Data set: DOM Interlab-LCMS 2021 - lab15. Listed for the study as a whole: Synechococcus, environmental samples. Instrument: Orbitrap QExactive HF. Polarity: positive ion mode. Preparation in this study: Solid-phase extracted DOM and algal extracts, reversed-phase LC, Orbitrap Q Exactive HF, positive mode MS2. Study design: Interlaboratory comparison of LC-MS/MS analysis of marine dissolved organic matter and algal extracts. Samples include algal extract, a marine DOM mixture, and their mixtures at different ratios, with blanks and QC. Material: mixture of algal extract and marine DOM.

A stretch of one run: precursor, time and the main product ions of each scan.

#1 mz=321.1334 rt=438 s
strong (>30%): 321.1315 293.1515
medium (5-30%): 261.1119 293.1183 303.1227 201.0911 261.1255 215.1070 275.1277 275.1410

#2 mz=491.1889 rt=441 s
strong (>30%): 491.1935
medium (5-30%): 303.3409 473.1453 473.1875 459.1298 445.1886 265.1214 393.2824 459.1747 253.1220

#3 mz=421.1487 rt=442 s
strong (>30%): 421.1465
weak (<5%): 361.1290 403.1405 375.1435 403.1783 389.1699 255.1012 389.1225 241.0857 227.1065

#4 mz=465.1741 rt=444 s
strong (>30%): 465.1763
medium (5-30%): 433.1603 303.3312 283.0966 447.1693 433.1963 299.1284 415.1455 213.0910 167.0702

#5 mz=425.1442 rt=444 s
strong (>30%): 425.1391
medium (5-30%): 407.1846 393.1685 365.1386 365.1755 303.3279 175.0755 379.1543 333.1489 351.1232

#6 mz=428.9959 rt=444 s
strong (>30%): 411.1451 369.1353 383.1485 411.1807 295.1335 351.1223 323.1288 295.0967 383.1864 351.1591

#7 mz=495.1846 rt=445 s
strong (>30%): 495.1840
medium (5-30%): 303.3283 303.3495 463.1734 279.1021 95.0495 225.0919 267.1384 311.1277 277.1225

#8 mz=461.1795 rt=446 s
strong (>30%): 461.1825
medium (5-30%): 443.1738 401.1637 429.1619 253.1221 383.1479 255.1018 415.1799 281.1169 313.1064

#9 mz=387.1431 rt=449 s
strong (>30%): 371.1494 269.1169 329.1384 343.1527 283.0963 283.1326 255.1013 227.1066 325.1425 329.1022

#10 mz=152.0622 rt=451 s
strong (>30%): 152.0624
medium (5-30%): 124.0762
weak (<5%): 124.1125 124.0837 82.0660 109.0653 96.0815 110.0608 137.0834 109.1016

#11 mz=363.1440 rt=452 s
strong (>30%): 363.1397
medium (5-30%): 345.1306 317.1364 303.1231 243.1015 257.1172 285.1115 215.1068 229.0866 271.0962

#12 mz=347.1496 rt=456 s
strong (>30%): 347.1451
medium (5-30%): 287.1265 301.1423 329.1358 287.0903 241.0860 241.1222 227.1069 269.1172 255.1014

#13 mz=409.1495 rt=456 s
strong (>30%): 409.1478
medium (5-30%): 335.1635 381.1703 391.1400 377.1408 257.1179 159.0808 349.1433 331.1167 217.0865

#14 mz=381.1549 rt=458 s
strong (>30%): 381.1499
medium (5-30%): 321.1512 321.1148 335.1668 353.1377 363.1596 335.1310 349.1450 218.1221 307.1339

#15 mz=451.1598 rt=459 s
strong (>30%): 451.1583
medium (5-30%): 303.3387 221.0936 313.1071 419.1372 419.1802 389.1582
weak (<5%): 225.0916 433.1895 267.1018

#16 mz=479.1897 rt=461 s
strong (>30%): 479.1917
medium (5-30%): 461.1871 447.1286 419.1808 447.1753 161.0967 109.0654 203.1068 303.3326 145.1016

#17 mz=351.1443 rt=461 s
strong (>30%): 351.1425
medium (5-30%): 291.1390 245.1173 323.1286 305.1381 291.1039 231.1016 277.1232 273.1122 291.1223

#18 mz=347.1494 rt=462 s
strong (>30%): 347.1459
medium (5-30%): 301.1427 287.1263 329.1362 269.1173 227.1070 241.1223 287.0899 241.0859 273.1120

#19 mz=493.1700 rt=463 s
strong (>30%): 493.1682
medium (5-30%): 439.2518 457.2625 303.3329 475.1589 185.0961
weak (<5%): 461.1495 223.8275 243.1016 433.1575

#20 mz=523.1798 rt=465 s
strong (>30%): 523.1797
medium (5-30%): 303.3313 285.1249 317.1503 463.2088 161.0966 121.0654 149.0605 267.1021 125.0601

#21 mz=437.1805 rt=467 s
strong (>30%): 437.1788
medium (5-30%): 303.3456 201.0917 341.1385 359.1477 405.1150 213.0915 173.0961 187.0756 419.1772

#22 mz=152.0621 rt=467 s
strong (>30%): 152.0622
medium (5-30%): 124.0760
weak (<5%): 124.1124 124.0840 124.0216 96.0814 110.0602 105.9572 109.0112 67.0548

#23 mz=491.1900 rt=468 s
strong (>30%): 491.1912
medium (5-30%): 473.1858 161.0963 109.0653 473.1441 303.3436 399.1448 455.1698 367.1539 153.0550

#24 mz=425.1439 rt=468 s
strong (>30%): 262.1805 365.2177 321.2283 379.1899 319.1337 215.1069 173.0963 277.1226 337.1437 227.0705

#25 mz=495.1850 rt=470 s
strong (>30%): 495.1843
medium (5-30%): 303.3398 463.1635 477.2972 477.1786 109.0652 147.0809 163.0755 127.0396 201.0911

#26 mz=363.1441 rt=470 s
strong (>30%): 363.1414
medium (5-30%): 303.1201 229.0690 317.1355 345.1306 285.1117 257.1175 271.1328 243.1015 215.1068

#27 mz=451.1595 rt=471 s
strong (>30%): 451.1579
medium (5-30%): 313.1067 303.3427 433.1528
weak (<5%): 151.0753 185.0960 175.0755 269.1174 405.1556 281.1174

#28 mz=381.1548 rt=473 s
strong (>30%): 381.1525 307.1334 349.1430
medium (5-30%): 321.1502 353.1393 215.1071 321.1160 265.1222 335.1676 293.1172

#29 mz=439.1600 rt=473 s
strong (>30%): 439.1552
medium (5-30%): 421.1633 173.0965 393.1711 401.2516 303.3324 421.1984 231.1014 365.1759 379.1183

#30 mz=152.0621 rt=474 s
strong (>30%): 152.0623
weak (<5%): 124.0760 124.0840 96.0812 124.1124 110.0603 134.0683 96.0893 96.0450 56.9665

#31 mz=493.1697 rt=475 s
strong (>30%): 493.1684
medium (5-30%): 449.1762 303.3319 415.1420
weak (<5%): 475.1609 461.1451 223.8276 267.1028 187.1112 475.1996

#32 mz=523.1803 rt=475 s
strong (>30%): 523.1791
medium (5-30%): 167.0707 487.3159 267.1379 105.0704 123.0808 189.0909 303.3412 491.2013 117.0705

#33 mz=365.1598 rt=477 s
strong (>30%): 365.1556
medium (5-30%): 305.1169 347.1454 305.1570 291.1387 287.1270 245.1185 259.1329 227.1069 305.1385

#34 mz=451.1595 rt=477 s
strong (>30%): 451.1579
medium (5-30%): 303.3379
weak (<5%): 267.1019 285.1115 281.1163 387.1432 173.0959 241.1227 359.1120 303.1224

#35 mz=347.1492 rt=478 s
strong (>30%): 347.1459
medium (5-30%): 287.1267 301.1431 241.1225 329.1365 287.0906 227.1068 269.1172 199.1118 213.0911

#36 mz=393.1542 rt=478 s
strong (>30%): 393.1525
medium (5-30%): 375.1405 333.1328 287.1275 259.0964 365.1382 227.1066 347.1484 241.0858 220.1387

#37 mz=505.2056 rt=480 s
strong (>30%): 505.2068
medium (5-30%): 303.3374 487.2009 220.2476 473.1488 459.1658 487.1621 307.1331 95.0496 189.0913

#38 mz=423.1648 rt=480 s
strong (>30%): 423.1629
medium (5-30%): 218.9364 303.3315 285.1118 213.0907 345.1329 187.0756 231.1015 299.1273 229.0858

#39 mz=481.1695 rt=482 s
strong (>30%): 481.1689
medium (5-30%): 303.3359 153.0547 86.0607 463.1639 241.0856 177.0914 305.1169 449.1411 297.1128

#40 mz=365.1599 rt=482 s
strong (>30%): 365.1556
medium (5-30%): 305.1171 347.1488 245.1174 305.1382 337.1439 305.1014 287.1274 305.1568 303.3404

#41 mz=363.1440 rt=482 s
strong (>30%): 363.1405
medium (5-30%): 303.1227 317.1361 257.1172 345.1301 243.1017 285.1124 303.1368 201.0913 215.1068

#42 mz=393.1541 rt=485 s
strong (>30%): 393.1526
medium (5-30%): 375.2653 303.3428 130.0864 255.1018 287.1275 315.1226 375.1430
weak (<5%): 273.1118 241.1222

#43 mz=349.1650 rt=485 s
strong (>30%): 349.1601
medium (5-30%): 289.1052 303.1210 243.1017 317.0984 271.0959 257.1174 289.1420 215.1070 229.0863

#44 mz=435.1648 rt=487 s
strong (>30%): 435.1631
medium (5-30%): 303.3345 417.1545 375.1448
weak (<5%): 403.1391 269.1174 417.1898 357.1334 389.1592 218.9296

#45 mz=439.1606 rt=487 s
strong (>30%): 439.1542
medium (5-30%): 379.1543 303.3473 393.2059 347.1275 365.1756 195.1177 277.1222 393.1704 147.0804

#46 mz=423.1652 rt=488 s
strong (>30%): 423.1628
medium (5-30%): 303.3350 363.1205 363.1603 239.1066 405.1541 201.0910 391.1518 173.0962 345.1336

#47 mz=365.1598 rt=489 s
strong (>30%): 365.1561
medium (5-30%): 305.1179 287.1282 305.0988 305.1383 259.0966 291.1382 305.1548 347.1488 273.1123

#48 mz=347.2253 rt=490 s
strong (>30%): 347.2249
medium (5-30%): 189.1639 119.0859 287.1272
weak (<5%): 97.1017 95.0861 81.0706 301.1426 329.1368 241.1223

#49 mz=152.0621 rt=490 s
strong (>30%): 152.0623
weak (<5%): 124.1124 124.0842 124.0759 96.0896 107.0860 106.0736 58.0865 52.0306 87.1023

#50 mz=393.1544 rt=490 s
strong (>30%): 393.1524
medium (5-30%): 333.1326 218.1246 255.1018 269.1178 347.1481 375.1389 301.1069 303.3459 273.1115

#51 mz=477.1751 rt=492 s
strong (>30%): 477.1734
medium (5-30%): 459.1660 445.1519 459.2027 399.1438 227.1067
weak (<5%): 263.1429 109.0651 209.0965 283.1322

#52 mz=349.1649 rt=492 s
strong (>30%): 349.1605
medium (5-30%): 289.1052 243.1019 289.1421 229.0862 303.1204 317.0989 215.1068 303.1576 331.1500

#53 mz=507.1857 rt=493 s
strong (>30%): 507.1841
medium (5-30%): 303.3387 489.1745
weak (<5%): 267.1018 475.1622 323.1282 447.1622 203.1075 237.0918 193.0870

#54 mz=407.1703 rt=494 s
strong (>30%): 407.1685
medium (5-30%): 218.1010 303.3314 241.0860 347.1493 241.1223 301.1433 245.1171 269.1173 185.0962

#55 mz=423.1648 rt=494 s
strong (>30%): 423.1632
medium (5-30%): 285.1120 219.1926 345.1331 335.1281 185.0965 349.1444 227.1071 133.1017 299.1279

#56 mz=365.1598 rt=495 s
strong (>30%): 365.1555
medium (5-30%): 305.1175 305.1561 291.1388 259.0967 305.1385 305.1015 273.1124 303.3400 287.1279

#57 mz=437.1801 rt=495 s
strong (>30%): 437.1786
medium (5-30%): 419.1334 303.3314 220.0909 201.0908 393.1505 175.0755 299.0910 239.1065 271.0970

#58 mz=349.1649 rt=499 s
strong (>30%): 349.1610
medium (5-30%): 289.1070 243.1017 303.1210 271.0966 289.1438 229.0862 317.0994 331.1541 215.1068

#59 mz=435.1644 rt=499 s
strong (>30%): 435.1625
medium (5-30%): 417.1548 303.3330
weak (<5%): 403.1393 417.1906 227.1068 391.1713 269.1169 375.1427 271.1334

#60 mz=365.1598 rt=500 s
strong (>30%): 365.1566
medium (5-30%): 305.1559 287.1276 305.1385 305.1181 291.1386 277.1228 231.1021 347.1494 245.1179

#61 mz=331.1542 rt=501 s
strong (>30%): 331.1525
medium (5-30%): 271.1327 271.0965 285.1487 313.1426 257.1172 211.1119 243.1018 285.1120 253.1227

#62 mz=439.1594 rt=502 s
strong (>30%): 439.1538
medium (5-30%): 393.1700 305.1174 379.1553 231.1017 293.1180 421.1634 241.0862 161.0962 277.1228

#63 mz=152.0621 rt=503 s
strong (>30%): 152.0623
weak (<5%): 110.0605 124.0761 124.1121 137.0841 96.0892 109.1015 124.0841 106.0739 110.0688

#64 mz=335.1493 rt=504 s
strong (>30%): 335.1477
medium (5-30%): 275.1275 215.1069 275.0910 257.1172 229.1226 289.1433 317.1349 201.0912 275.1070

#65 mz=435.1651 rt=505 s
strong (>30%): 435.1627
medium (5-30%): 343.1177 303.3349 417.1531 220.0357
weak (<5%): 357.1330 417.1913 227.1069 375.1427 283.1331

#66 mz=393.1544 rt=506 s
strong (>30%): 393.1524
medium (5-30%): 333.1328 361.1282 375.1411 315.1222 301.1068 259.0964 287.1276 227.1067 375.1805

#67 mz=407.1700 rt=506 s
strong (>30%): 407.1682
medium (5-30%): 303.3330 219.1367 361.1631 389.1594 241.0862 227.1065 329.1383 269.1170 347.1118

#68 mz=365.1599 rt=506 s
strong (>30%): 365.1559
medium (5-30%): 305.1176 305.1382 337.1442 347.1448 305.1560 259.1332 287.1278 291.1391 227.1063

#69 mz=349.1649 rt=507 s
strong (>30%): 349.1604
medium (5-30%): 289.1067 243.1019 331.1501 303.1209 271.0966 289.1434 271.1327 229.0863 303.1588

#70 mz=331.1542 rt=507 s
strong (>30%): 331.1522
medium (5-30%): 271.1328 271.0962 285.1483 313.1429 243.1017 257.1171 225.1275 285.1120 211.1118

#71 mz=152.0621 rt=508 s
strong (>30%): 152.0622
weak (<5%): 124.0759 110.0605 124.0842 124.1125 92.0500 137.0838 92.9559 124.0218 91.1163

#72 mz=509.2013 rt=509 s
strong (>30%): 509.1996
medium (5-30%): 477.1366 303.3434 109.0653 153.0553 95.0861 131.0858 95.0497 225.0909 147.0811

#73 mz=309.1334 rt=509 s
strong (>30%): 309.1303
weak (<5%): 249.1270 281.1170 263.1427 281.1537 249.0906 267.1382 263.1062 235.1111 221.1321

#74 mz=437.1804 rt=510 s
strong (>30%): 437.1790
medium (5-30%): 303.3397 419.1719 405.2752 419.1372 299.1281 377.1771 185.0967 123.0811 225.0912

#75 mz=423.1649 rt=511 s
strong (>30%): 423.1630
medium (5-30%): 303.3281 363.1600 218.0320 243.1020
weak (<5%): 159.0807 239.1069 229.0862 299.1284 257.1174

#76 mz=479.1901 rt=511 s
strong (>30%): 479.1891
medium (5-30%): 303.3402 171.1171
weak (<5%): 173.0965 383.1493 203.1066 299.1282 137.0598 193.0860 161.0957

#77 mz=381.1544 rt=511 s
strong (>30%): 381.1523
medium (5-30%): 321.1512 307.1346 335.1660 131.1180 293.1179 114.0917 321.1146 335.1300 243.1027

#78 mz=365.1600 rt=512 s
strong (>30%): 365.1560
medium (5-30%): 245.1180 305.1180 277.1226 287.1282 231.1018 305.1383 319.1334 213.0912 337.1452

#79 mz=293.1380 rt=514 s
strong (>30%): 293.1366
medium (5-30%): 233.1173 233.0810 265.1222 173.0962 219.1017 247.1329 275.1275 215.1069 201.0910

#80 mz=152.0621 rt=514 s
strong (>30%): 152.0623
weak (<5%): 124.1124 124.0840 124.0760 134.0605 96.0531 96.0450 109.0654 92.0581 110.0604

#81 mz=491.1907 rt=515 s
strong (>30%): 491.1893
medium (5-30%): 303.3460 217.8442 413.1606 473.1803
weak (<5%): 239.1069 111.0445 381.1698 459.1281 459.3575

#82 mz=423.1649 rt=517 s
strong (>30%): 423.1633
medium (5-30%): 391.1384 303.3392 271.0967
weak (<5%): 303.1218 345.1513 243.1020 187.1119 161.0962 345.1318

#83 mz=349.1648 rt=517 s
strong (>30%): 349.1616
medium (5-30%): 289.1055 289.1422 229.0865 229.1225 303.1215 331.1501 243.1383 271.1328 243.1020

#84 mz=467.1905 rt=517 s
strong (>30%): 467.1887
medium (5-30%): 303.3311 407.1872 325.1264 189.0910 303.3517 379.1549 151.0755 157.1012 293.1351

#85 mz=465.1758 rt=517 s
strong (>30%): 465.1736
medium (5-30%): 447.1619 421.1837 105.0704
weak (<5%): 303.3348 145.1013 93.0706 119.0859 253.1225 143.0854

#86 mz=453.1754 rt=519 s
strong (>30%): 453.1703
medium (5-30%): 303.3404 109.0653 187.0754 255.1017 227.1060 119.0858 263.1071 287.1271 241.1227

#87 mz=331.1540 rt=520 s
strong (>30%): 331.1526
medium (5-30%): 271.1329 271.0965 285.1483 313.1428 257.1174 243.1020 285.1120 225.1276 211.1119

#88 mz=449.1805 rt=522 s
strong (>30%): 449.1786
medium (5-30%): 219.8351 303.3435 417.1552 431.1701 311.1275
weak (<5%): 215.1066 371.1484 189.0910 325.1084

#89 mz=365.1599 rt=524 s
strong (>30%): 365.1577
medium (5-30%): 305.1174 305.1379 287.1269 319.1724 305.1559 245.1172 333.1295 291.1388 347.1481

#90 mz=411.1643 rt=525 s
strong (>30%): 393.1695 365.1761 291.1378 393.2748 351.1599 351.1237 337.1438 365.1382 277.1226 305.1538

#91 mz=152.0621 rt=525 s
strong (>30%): 152.0622
weak (<5%): 124.0761 124.0840 110.0603 134.0685 111.0447 109.0653 67.9109 56.9467 116.0761

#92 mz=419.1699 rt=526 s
strong (>30%): 419.1682
medium (5-30%): 359.1483 401.1586 373.1632
weak (<5%): 387.1400 341.1381 267.1012 401.1961 253.1225 281.1170

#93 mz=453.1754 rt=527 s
strong (>30%): 453.1709
medium (5-30%): 328.1367 379.1547 303.3319 435.2148 157.1013 237.0912 227.1065 435.1839 393.1320

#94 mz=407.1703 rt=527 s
strong (>30%): 407.1685
medium (5-30%): 389.1582 315.1225 347.1490
weak (<5%): 375.1435 303.3472 241.1227 227.1070 329.1383 259.0968

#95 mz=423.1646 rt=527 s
strong (>30%): 423.1628
medium (5-30%): 391.1362 219.0120 377.1762
weak (<5%): 303.3290 199.1116 299.1276 173.0966 225.0915 185.0961

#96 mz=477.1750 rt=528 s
strong (>30%): 477.1728
medium (5-30%): 459.2012 303.3413
weak (<5%): 459.1632 445.1474 221.2169 95.0496 339.1216 53.0179 357.1320

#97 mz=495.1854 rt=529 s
strong (>30%): 495.1841
medium (5-30%): 303.3401 451.1940 119.0860 463.1607 173.0966 133.1013
weak (<5%): 367.1541 201.0910 147.1171

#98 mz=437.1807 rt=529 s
strong (>30%): 437.1784
medium (5-30%): 218.8252 303.3305 405.1528 419.1826 285.1119
weak (<5%): 253.1222 239.1068 299.1275 271.0970

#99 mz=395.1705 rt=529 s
strong (>30%): 395.1685
medium (5-30%): 335.1317 335.1669 349.1818 303.3300 321.1491 377.1754 293.1172 279.1382 243.1016

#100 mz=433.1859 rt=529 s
strong (>30%): 433.1836
medium (5-30%): 415.1740 159.1496 373.1267 327.1588 373.1649 401.1599
weak (<5%): 415.1368 313.1425 313.1068
